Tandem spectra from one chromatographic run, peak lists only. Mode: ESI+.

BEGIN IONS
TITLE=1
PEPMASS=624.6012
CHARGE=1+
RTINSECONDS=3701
157.9989 73
163.1089 41
169.1703 11
239.2217 27
265.3246 21
313.2044 74
315.2123 24
337.2743 28
341.2415 30
439.3466 30
444.4739 60
599.8393 100
606.7638 44
607.5308 78
END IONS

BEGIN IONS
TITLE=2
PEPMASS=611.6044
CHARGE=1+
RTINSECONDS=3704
594.7332 100
END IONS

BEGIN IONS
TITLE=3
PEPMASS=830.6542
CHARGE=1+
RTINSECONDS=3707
184.1119 32
299.0181 10
329.4006 6
356.3607 6
414.2949 45
439.2828 2
519.4069 3
546.4760 3
578.6913 3
689.8153 5
691.7970 6
707.7644 17
709.3497 5
787.6902 100
794.5450 2
812.7351 9
813.7870 3
END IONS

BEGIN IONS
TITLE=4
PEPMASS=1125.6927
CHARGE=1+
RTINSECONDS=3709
377.1284 2
475.1677 3
503.4767 2
515.8614 3
518.5181 3
818.4919 2
843.5048 4
874.9841 2
899.4639 29
955.6135 64
1011.5823 100
1012.3223 2
1049.7988 2
1066.6250 3
1067.7480 18
1093.9352 2
1100.2274 3
1107.7721 12
END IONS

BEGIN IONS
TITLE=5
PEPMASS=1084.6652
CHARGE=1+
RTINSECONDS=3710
380.3834 4
410.9152 4
433.3340 3
434.3640 3
444.2936 5
450.3311 5
478.3213 4
482.3287 3
723.4764 2
753.7666 2
830.8131 3
1010.9962 4
1011.6519 45
1028.9231 4
1041.4520 5
1067.1417 47
1067.7668 100
1068.4360 5
END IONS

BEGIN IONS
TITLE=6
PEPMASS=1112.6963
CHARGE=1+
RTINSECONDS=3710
320.2078 1
619.1412 15
633.9994 1
650.6935 1
675.2042 41
731.2663 73
787.3297 100
805.3214 1
843.3909 59
899.4505 9
END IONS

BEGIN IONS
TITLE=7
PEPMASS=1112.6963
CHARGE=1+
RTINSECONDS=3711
899.4700 7
955.5721 41
956.5464 1
1011.6099 100
1012.3422 3
1067.6545 79
1068.3795 4
END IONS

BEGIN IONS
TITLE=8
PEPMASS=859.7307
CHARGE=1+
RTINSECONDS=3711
91.0540 2
104.9926 2
110.0210 3
120.9658 20
125.0002 2
135.0020 2
184.0728 62
185.0761 12
186.0775 7
207.9975 100
209.0010 8
328.0683 2
616.6012 2
652.5361 16
673.5146 3
674.5175 33
692.5219 2
772.4952 3
END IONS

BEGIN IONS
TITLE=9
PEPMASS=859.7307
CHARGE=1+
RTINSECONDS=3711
208.0261 14
466.2541 19
467.3342 38
506.3846 29
507.2426 31
520.3623 7
575.4431 7
652.6858 33
673.4954 8
674.6323 100
679.5620 8
680.8612 6
692.5448 12
761.5486 20
771.9227 7
772.6406 54
773.6937 12
841.7100 11
END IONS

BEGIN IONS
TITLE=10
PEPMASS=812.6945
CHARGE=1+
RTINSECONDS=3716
95.0864 3
106.8639 4
120.9657 13
144.8384 3
146.9809 6
184.0728 51
207.9972 100
284.2943 8
350.3434 3
350.3643 3
420.3328 4
605.5513 19
627.5285 7
632.6314 32
650.6258 8
END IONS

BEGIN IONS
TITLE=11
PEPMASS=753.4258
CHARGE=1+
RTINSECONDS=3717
141.1199 16
178.1637 12
294.3511 6
297.3359 14
414.2822 9
497.4679 19
498.2662 11
511.4489 7
557.4477 8
627.7042 19
650.7007 16
655.7155 19
694.6499 33
695.5814 35
709.5859 83
711.5952 100
734.6547 23
736.6498 84
END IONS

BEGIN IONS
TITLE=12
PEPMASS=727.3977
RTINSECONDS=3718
195.2498 3
235.2576 4
333.3167 15
334.3736 11
340.0648 4
341.0251 9
342.1023 14
351.3702 100
352.3864 42
353.4229 39
387.3410 7
485.5108 3
547.0956 3
629.4921 13
684.6598 9
709.0464 5
710.3179 100
711.0126 5
END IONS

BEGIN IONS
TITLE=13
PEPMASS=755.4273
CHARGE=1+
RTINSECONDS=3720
415.2751 3
461.3074 3
516.6091 3
536.5459 5
573.5554 26
574.4628 6
598.4492 4
672.7837 3
695.4315 19
696.4906 10
697.5470 100
698.3948 5
699.8850 4
711.7775 9
728.6200 3
736.6575 12
737.7797 8
738.7054 3
END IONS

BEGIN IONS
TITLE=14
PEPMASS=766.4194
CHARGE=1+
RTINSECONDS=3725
184.0293 32
552.3433 20
586.6025 41
619.6598 37
620.8503 76
625.6287 56
641.6738 97
642.7020 80
668.5681 100
706.3546 23
707.6230 29
720.7400 21
721.6365 27
723.6084 75
736.5774 28
747.8499 28
748.5203 25
749.6249 56
END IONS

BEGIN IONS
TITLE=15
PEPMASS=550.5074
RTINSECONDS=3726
239.1705 8
299.3333 3
336.2224 3
343.2115 2
431.4970 4
463.0007 3
495.3452 100
542.1817 7
END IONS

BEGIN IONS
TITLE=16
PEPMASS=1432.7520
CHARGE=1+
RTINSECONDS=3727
682.4093 23
711.5183 24
779.4761 45
781.5430 85
782.4193 42
797.4122 29
804.5183 29
805.5165 51
825.5792 24
829.5121 27
1047.7231 38
1292.0514 22
1374.2146 30
1389.0314 34
1390.4286 32
1398.1753 22
1414.0214 54
1415.0016 100
END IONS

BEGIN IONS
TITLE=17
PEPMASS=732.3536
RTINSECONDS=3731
109.1052 4
124.9998 4
170.8045 4
171.1685 4
181.9741 4
184.0729 100
199.0176 4
224.8976 4
370.2231 4
410.7796 5
440.9516 4
468.8362 4
533.0753 4
610.5499 4
732.3592 8
END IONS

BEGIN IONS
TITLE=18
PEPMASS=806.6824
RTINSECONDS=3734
264.2435 39
278.2687 4
282.2678 1
380.3872 2
614.6376 4
626.6279 100
627.3218 3
628.6649 11
644.6443 36
788.6595 1
END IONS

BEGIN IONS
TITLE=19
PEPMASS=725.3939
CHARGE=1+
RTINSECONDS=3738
333.3125 22
340.0257 22
349.9379 1
351.3285 100
352.0995 2
364.2800 2
627.5477 2
706.2074 2
707.7277 13
708.4053 48
END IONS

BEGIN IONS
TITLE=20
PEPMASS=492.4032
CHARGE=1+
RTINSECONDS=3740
171.1298 42
219.2172 29
226.2205 16
369.3250 33
384.4367 25
391.2754 100
404.3701 19
433.3622 74
449.5513 28
463.5016 52
474.5388 47
END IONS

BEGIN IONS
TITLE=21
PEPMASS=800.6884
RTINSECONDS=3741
184.0032 70
531.4991 4
532.5408 5
548.5438 5
560.5410 5
618.7338 4
619.8541 10
620.6641 15
638.6484 7
659.6559 58
677.5245 5
701.5828 4
741.4678 45
757.6542 37
770.6785 7
782.7505 100
783.7209 10
791.4648 5
END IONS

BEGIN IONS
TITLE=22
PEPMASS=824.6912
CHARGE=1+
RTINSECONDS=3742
104.1066 17
146.9808 62
184.0731 94
251.2589 10
262.2522 61
263.2555 66
264.2695 18
280.2618 11
338.3403 10
357.1865 11
529.5944 9
619.6038 39
619.8392 9
641.5897 29
668.6281 10
683.5839 16
763.4200 10
765.5743 100
END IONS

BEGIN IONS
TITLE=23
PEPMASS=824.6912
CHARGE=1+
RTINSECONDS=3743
342.2071 5
354.1270 4
486.1306 5
617.6746 5
619.7097 6
631.6564 9
632.6478 10
642.6733 13
643.6384 19
644.6660 98
646.7484 8
660.6008 7
662.6031 52
701.5099 9
765.7792 100
788.8948 6
806.5840 20
END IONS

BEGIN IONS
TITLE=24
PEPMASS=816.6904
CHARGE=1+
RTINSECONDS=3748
184.0211 100
185.0980 3
230.9247 4
367.3438 3
506.4628 4
577.5355 4
631.6747 9
636.8356 3
654.7204 41
675.6600 19
684.7034 3
693.7219 3
718.7574 11
719.8152 4
757.1484 3
758.8171 18
773.5122 28
798.7069 7
END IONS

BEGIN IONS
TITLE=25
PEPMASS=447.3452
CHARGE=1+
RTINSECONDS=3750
99.1220 26
141.1308 100
149.0354 6
177.0904 8
288.9752 73
293.1895 9
295.2023 2
307.2891 44
310.0125 3
343.3870 4
349.3900 6
377.3521 6
387.3319 13
429.5073 33
431.2792 7
END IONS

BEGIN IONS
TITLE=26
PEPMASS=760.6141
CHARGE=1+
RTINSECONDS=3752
184.0033 66
364.3241 5
365.2975 7
366.2353 4
367.4081 17
368.2979 27
369.3347 23
370.3440 7
371.3813 5
390.3663 22
391.3030 29
392.3105 82
393.2872 100
394.2939 65
396.4220 4
421.4328 4
619.6271 44
742.6021 48
END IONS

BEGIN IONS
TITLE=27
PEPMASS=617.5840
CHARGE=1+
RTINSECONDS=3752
247.1368 17
264.3304 28
265.2368 12
275.1172 11
282.3103 15
289.2028 10
293.3449 39
305.3561 30
307.3517 97
310.2460 11
333.3726 59
335.3162 23
351.4166 19
370.4438 11
571.5792 16
588.6566 25
599.5526 100
600.6617 52
END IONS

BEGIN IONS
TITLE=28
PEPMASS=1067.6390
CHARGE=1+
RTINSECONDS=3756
209.0888 2
306.1472 2
335.0143 2
384.3765 2
417.2876 5
453.0710 2
466.4345 2
532.2405 2
560.2017 2
571.3448 2
631.6535 2
787.3285 20
843.3903 100
899.4533 92
955.5154 81
1011.5812 11
1045.2753 2
END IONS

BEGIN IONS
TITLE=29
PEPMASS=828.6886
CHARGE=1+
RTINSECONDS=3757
184.1362 26
381.3862 19
443.3076 19
481.3332 23
574.5394 36
575.4744 39
576.4728 100
646.9564 27
731.0804 18
731.7115 45
769.4307 35
770.3334 26
772.6870 43
773.6616 16
784.9396 18
785.5895 39
793.4777 18
810.8231 58
END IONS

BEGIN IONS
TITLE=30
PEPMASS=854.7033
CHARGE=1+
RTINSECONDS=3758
183.9793 63
795.4547 55
811.5945 100
823.7194 57
835.7472 87
END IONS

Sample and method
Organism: Mus musculus
MS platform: LTQ Orbitrap Velos
Preparation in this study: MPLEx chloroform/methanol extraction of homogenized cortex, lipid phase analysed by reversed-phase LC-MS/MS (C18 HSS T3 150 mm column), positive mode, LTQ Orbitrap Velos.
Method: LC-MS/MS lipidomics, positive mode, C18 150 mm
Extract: MPLEx chloroform/methanol, lipid phase
Strain: C57BL/6J
Treatment: wild-type West Nile virus
Material: brain cortex
Time: 2 days
Data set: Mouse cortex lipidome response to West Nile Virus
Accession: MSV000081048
